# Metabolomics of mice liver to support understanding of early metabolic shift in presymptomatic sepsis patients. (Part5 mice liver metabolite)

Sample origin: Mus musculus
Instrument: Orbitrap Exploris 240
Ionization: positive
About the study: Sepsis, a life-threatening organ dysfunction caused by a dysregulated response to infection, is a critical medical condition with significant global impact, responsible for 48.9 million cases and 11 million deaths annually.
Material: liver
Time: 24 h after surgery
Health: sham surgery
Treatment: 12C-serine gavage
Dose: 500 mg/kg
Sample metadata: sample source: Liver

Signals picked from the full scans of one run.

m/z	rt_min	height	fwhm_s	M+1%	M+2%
199.144	6.36	1.4e5	4	-	-
327.201	6.37	1.4e6	3	-	-
584.340	6.37	1.3e6	3	-	-
467.734	6.37	1.1e6	3	54	-
436.237	6.37	1.0e6	3	46	-
441.264	6.37	8.4e5	3	45	-
696.373	6.37	7.7e5	3	99	-
836.117	6.37	7.2e5	3	142	-
452.255	6.37	6.6e5	3	52	-
590.334	6.37	4.4e5	3	87	-
631.345	6.37	3.9e5	3	-	-
631.094	6.37	3.9e5	3	-	-
502.273	6.37	3.3e5	2	-	-
503.325	6.37	3.1e5	3	-	-
502.474	6.37	2.7e5	3	-	-
806.913	6.37	2.6e5	2	-	-
522.291	6.37	2.5e5	3	-	-
568.322	6.37	2.5e5	2	-	-
638.341	6.37	2.3e5	3	123	-
187.108	6.37	2.2e5	3	-	-
490.285	6.37	2.0e5	4	-	-
252.166	6.37	1.9e5	3	-	-
472.806	6.37	1.8e5	3	-	-
653.354	6.37	1.7e5	3	-	-
548.320	6.37	1.7e5	3	-	-
393.213	6.37	1.6e5	3	-	-
395.727	6.37	1.6e5	3	-	-
225.110	6.37	1.5e5	5	-	-
485.277	6.37	1.4e5	5	-	-
642.361	6.37	1.3e5	5	-	-
691.353	6.38	8.9e5	3	-	-
565.304	6.38	6.6e5	3	85	-
329.150	6.38	6.1e5	3	-	-
608.339	6.38	5.7e5	3	63	-
645.350	6.38	5.3e5	2	-	-
507.267	6.38	4.9e5	3	-	-
595.340	6.38	4.4e5	3	-	-
617.388	6.38	3.9e5	3	-	-
645.099	6.38	3.8e5	3	99	-
416.213	6.38	3.7e5	3	-	-
